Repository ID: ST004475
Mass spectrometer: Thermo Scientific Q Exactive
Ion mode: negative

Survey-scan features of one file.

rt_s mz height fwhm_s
737 140.964 1.8e5 14
738 179.038 2.1e5 9
739 141.071 1.9e5 9
739 156.999 8.7e4 4
739 105.955 3.8e4 9
740 140.964 1.8e5 4
741 180.924 4.4e4 105
743 97.000 5.6e4 9
744 245.103 4.5e4 217
745 96.939 5.1e4 4
745 83.001 3.9e4 4
746 156.999 8.1e4 6
746 105.955 4.0e4 13
747 141.071 2.0e5 8
747 97.000 6.0e4 5
747 231.087 5.4e4 180
747 83.049 4.7e4 13
747 134.866 4.6e4 176
748 277.129 5.6e4 193
748 215.092 7.9e4 198
748 233.103 4.6e4 182
749 83.001 4.5e4 42
749 291.145 3.9e4 154
750 140.963 2.1e5 9
750 156.999 7.9e4 4
750 96.939 6.1e4 8
752 134.865 8.4e4 174
753 146.966 3.0e5 128
754 217.108 3.5e4 10
755 179.038 2.1e5 36
755 132.868 1.3e5 173
755 105.955 4.2e4 4
756 143.991 6.5e4 87
756 202.026 5.2e4 53
757 143.916 1.4e5 47
757 96.939 4.7e4 7
757 83.001 3.4e4 7
758 83.049 4.3e4 16
758 156.999 8.2e4 13
759 99.926 1.9e5 47
760 140.964 2.1e5 6
760 223.020 1.7e5 152
761 234.976 6.7e4 168
761 141.071 2.0e5 3
761 246.981 6.3e4 86
761 148.907 5.9e4 49
762 105.955 4.1e4 5
762 136.863 3.4e4 14
763 224.803 4.2e4 41
763 282.958 1.0e5 98
763 184.098 6.2e4 79
763 217.108 3.6e4 4
764 204.971 5.6e4 87
765 156.998 8.7e4 2
765 299.006 4.3e4 39
765 83.049 4.0e4 29
765 175.061 7.9e4 62
766 203.023 6.0e4 111
766 205.072 5.5e4 36
767 260.976 9.6e4 296
768 105.955 4.4e4 9
769 174.992 2.0e5 98
769 189.077 3.7e4 102
770 161.046 1.1e5 45
770 132.982 3.6e4 35
770 97.001 5.9e4 7
771 131.035 9.4e4 55
771 99.006 2.5e5 290
771 191.056 7.4e4 32
771 148.033 3.7e4 14
773 177.040 5.5e4 15
773 103.004 3.3e5 12
773 115.004 8.3e4 21
773 98.972 4.3e4 12
775 189.040 5.3e4 14
775 203.056 4.8e4 26
777 175.025 5.6e4 9
779 141.071 1.5e5 7
779 97.000 8.8e4 12
780 196.976 4.8e4 9
781 192.023 2.1e5 19
781 98.974 6.0e4 41
781 193.026 5.0e4 20
781 96.939 9.6e4 11
783 158.939 2.5e5 17
783 505.988 9.1e4 17
783 111.009 2.6e5 21
783 160.935 9.4e4 14
783 194.030 5.3e4 19
783 114.934 5.0e4 14
783 115.921 4.6e4 17
783 155.064 3.6e4 29
783 78.981 3.5e4 20
783 173.009 3.5e4 23
784 134.895 1.7e5 19
784 195.906 1.6e5 17
784 294.993 1.2e5 18
784 97.000 1.0e5 10
784 136.892 5.7e4 16
784 192.911 5.5e4 15
784 196.895 1.2e5 12
784 117.929 1.1e5 16
784 159.939 5.1e4 19
784 254.913 3.3e4 17
785 236.953 7.4e4 14
785 78.982 3.3e4 7
786 336.887 4.2e4 30
786 174.947 2.8e5 37
786 115.077 1.3e5 546
786 159.965 8.6e4 21
788 314.906 4.8e4 26
788 194.946 2.3e5 26
790 140.963 1.5e5 11
790 156.999 1.2e5 28
790 96.939 1.0e5 12
790 176.936 1.0e5 28
790 78.936 3.6e4 24
791 179.038 2.4e5 17
795 97.000 7.8e4 10
796 179.038 2.4e5 8
796 156.999 1.0e5 3
796 129.092 6.7e4 534
797 96.939 6.8e4 9
797 83.001 3.3e4 6
798 143.108 1.4e5 536
801 155.064 3.6e4 15
802 157.123 1.7e5 535
803 140.963 1.6e5 4
803 83.001 4.0e4 48
807 179.038 2.3e5 15
808 140.964 1.5e5 3
808 96.939 6.5e4 6
808 154.940 3.9e4 32
811 171.139 1.0e5 535
811 155.064 3.5e4 9
813 97.000 5.7e4 8
813 299.202 5.2e4 3
814 96.939 5.9e4 12
816 140.963 1.5e5 4
816 141.070 1.1e5 4
818 140.963 1.5e5 4
821 141.071 1.3e5 4
821 97.001 5.0e4 3
822 98.974 3.3e4 11
823 140.963 1.1e5 4
825 141.071 1.5e5 5
825 97.000 5.4e4 18
825 83.049 3.7e4 35
831 141.071 1.5e5 5
831 98.974 3.4e4 8
833 140.963 1.5e5 14
833 96.939 5.1e4 12
833 154.940 3.9e4 12
833 83.001 3.7e4 12
837 156.999 1.2e5 125
837 96.939 4.7e4 8
837 154.939 3.5e4 9
837 83.001 3.3e4 9
838 141.070 1.5e5 7
840 154.940 3.3e4 4
841 105.955 3.4e4 12
845 96.939 4.7e4 9
845 154.940 3.9e4 5
845 83.001 3.8e4 5
845 176.984 3.4e4 156
845 140.964 1.5e5 6
848 97.000 4.7e4 16
853 140.963 1.1e5 5
857 96.939 4.3e4 9
857 154.940 3.9e4 9
862 141.071 1.5e5 13
862 155.063 3.8e4 16
864 141.071 1.5e5 3
864 105.955 3.5e4 8
865 140.963 1.1e5 9
866 140.964 1.5e5 9
874 155.064 3.7e4 21
874 105.955 3.5e4 10
876 198.954 6.3e4 152
877 141.071 1.5e5 13
877 97.000 3.9e4 11
880 143.991 6.0e4 109
881 140.964 1.5e5 9
881 96.939 4.3e4 21
881 154.940 3.9e4 25
881 83.001 3.6e4 25
887 97.000 4.2e4 31
887 83.049 3.5e4 9
888 181.009 6.5e4 136
888 204.971 5.5e4 116
889 246.981 5.4e4 116
893 140.964 1.5e5 13
893 141.071 1.5e5 12
894 96.939 3.6e4 5
896 140.963 6.9e4 3
901 141.070 1.4e5 8
901 105.955 3.4e4 3
903 97.001 3.6e4 12
904 154.941 3.3e4 10
904 96.939 3.3e4 12
905 280.957 3.4e4 130
908 140.963 1.5e5 11
909 141.071 1.4e5 9
909 140.964 6.8e4 4
922 141.070 1.7e5 18
922 134.865 1.0e5 15
922 105.955 4.6e4 13
923 224.803 9.4e4 10
923 96.939 4.5e4 7
923 203.092 3.4e4 54
924 103.957 8.5e4 108
924 226.801 3.8e4 10
924 278.000 3.6e4 10
925 165.019 1.2e5 29
925 173.045 1.0e5 35
925 134.866 6.7e4 17
925 136.863 4.8e4 9
925 132.868 1.9e5 12
925 205.072 6.2e4 19
925 196.994 4.9e4 90
925 189.040 3.7e4 28
926 121.040 3.6e4 8
927 120.987 4.2e4 18
928 116.035 3.5e5 2
928 117.056 3.4e5 2
928 128.035 2.7e5 13
928 130.051 2.3e5 2
928 140.963 2.3e5 10
928 158.939 1.8e5 23
928 126.056 1.8e5 7
928 171.066 1.7e5 4
928 293.176 1.7e5 6
928 118.051 1.7e5 2
928 92.975 1.7e5 5
928 159.066 1.7e5 17
928 144.067 1.6e5 4
928 127.001 1.5e5 12
928 92.034 1.4e5 2
928 90.028 9.9e4 2
928 127.997 9.0e4 6
928 271.228 8.7e4 4
928 127.015 8.2e4 3
928 116.973 8.0e4 2
928 125.055 7.9e4 4
928 153.017 7.2e4 2
928 72.993 6.9e4 2
928 83.001 6.7e4 5
928 301.217 6.4e4 3
928 203.023 5.9e4 20
928 99.009 5.5e4 43
928 141.030 4.9e4 2
928 127.077 4.9e4 13
928 139.020 4.9e4 3
928 102.020 4.6e4 5
928 94.972 4.5e4 10
928 88.997 4.5e4 2
928 166.087 4.1e4 8
928 299.006 3.9e4 14
928 197.082 3.7e4 7
928 364.961 3.7e4 14
928 128.072 3.6e4 9
928 305.023 3.5e4 7
928 154.087 3.4e4 11
928 159.939 3.3e4 19
928 112.999 3.3e4 10
928 84.022 3.3e4 7
928 135.045 1.2e5 4
928 86.025 4.7e4 17
930 158.082 1.4e5 4
930 173.082 1.1e5 15
930 172.098 8.7e4 4
930 186.113 4.2e4 5
930 155.108 3.5e4 19
930 213.015 5.8e4 343
930 143.035 3.5e4 52
931 154.947 2.0e5 124
931 505.988 4.9e4 9
931 173.957 4.4e4 56
931 133.051 8.2e4 28
931 217.836 7.0e4 17
931 115.004 5.8e4 25
931 132.982 3.5e4 21
932 184.098 1.4e5 16
932 129.077 7.7e4 12
933 135.045 8.7e4 4
933 148.044 3.9e4 5
933 117.929 1.3e5 13
933 98.972 8.8e4 6
933 298.931 7.1e4 17
933 87.020 4.5e4 27
933 241.108 4.3e4 18
933 121.072 3.9e4 40
934 74.024 3.5e5 16
934 97.000 2.3e5 11
934 134.895 2.2e5 8
934 96.939 2.0e5 4
934 99.926 1.6e5 8
934 215.838 1.5e5 16
934 194.030 1.3e5 7
934 136.892 7.5e4 8
934 205.035 7.2e4 6
934 179.056 6.9e4 13
934 173.009 6.8e4 8
934 114.934 6.8e4 6
934 254.959 5.4e4 8
934 80.963 5.0e4 10
934 113.036 3.4e4 26
934 158.072 3.4e4 15
934 175.025 3.3e4 29
934 216.928 3.4e5 9
934 102.056 1.7e5 14
934 314.905 1.4e5 7
934 292.923 1.3e5 5
934 143.916 1.3e5 7
934 163.025 1.1e5 9
934 198.918 8.6e4 9
934 177.040 6.6e4 18
934 434.864 4.4e4 5
935 159.965 1.8e5 32
935 274.872 1.2e5 4
935 197.895 1.1e5 5
935 88.040 1.1e5 21
935 336.887 8.1e4 10
935 236.903 8.1e4 7
935 412.882 7.8e4 5
935 178.884 5.8e4 4
935 334.880 4.1e4 5
935 174.937 3.5e4 10
935 276.895 3.3e4 39
936 193.024 9.4e4 16
936 314.880 7.5e4 6
936 145.098 6.2e4 10
936 191.104 5.6e4 12
936 158.925 4.5e4 8
936 140.964 1.1e5 16
936 242.080 6.5e4 7
937 82.041 1.9e5 21
937 391.021 1.5e5 3
937 185.072 1.4e5 4
937 118.041 1.3e5 19
937 97.041 1.2e5 21
937 148.063 7.1e4 4
937 122.061 5.8e4 19
937 127.051 5.7e4 13
937 291.027 5.6e4 4
937 147.067 4.8e4 4
937 190.936 4.2e4 10
937 168.043 4.0e4 10
937 115.051 3.4e4 17
937 137.082 3.3e4 5
937 143.092 3.3e4 9
938 125.036 1.5e5 4
938 140.977 5.5e4 10
939 346.260 9.2e4 4
939 303.233 7.6e4 4
939 139.051 5.4e4 9
939 107.036 4.4e4 4
939 352.213 4.3e4 6
939 299.259 4.3e4 5
939 168.078 4.1e4 4
939 151.088 4.1e4 6
939 197.093 3.7e4 9
939 99.020 3.6e4 14
939 169.062 3.6e4 7
939 116.035 3.6e5 2
939 109.041 3.2e5 19
939 131.071 3.0e5 3
939 123.056 2.8e5 19
939 269.212 2.5e5 4
939 92.034 2.5e5 2
939 94.030 2.5e5 6
939 95.025 2.1e5 8
939 130.051 2.1e5 2
939 118.051 2.1e5 2
939 112.041 2.1e5 2
939 99.047 1.8e5 4
939 105.017 1.7e5 2
939 271.228 1.6e5 3
939 145.087 1.6e5 2
939 125.055 1.5e5 2
939 124.040 1.5e5 8
939 144.067 1.5e5 2
939 135.045 1.5e5 12
939 137.036 1.4e5 4
939 297.243 1.4e5 4
939 136.040 1.4e5 4
939 159.103 1.3e5 2
939 150.056 1.3e5 8
939 144.045 1.3e5 4
939 108.046 1.2e5 11
939 158.082 1.2e5 2
939 165.078 1.2e5 4
939 100.004 1.2e5 3
939 164.072 1.2e5 14
939 213.150 1.2e5 4
939 99.045 1.2e5 16
939 106.041 1.1e5 18
939 132.057 1.1e5 4
939 224.166 1.1e5 3
939 151.061 1.1e5 2
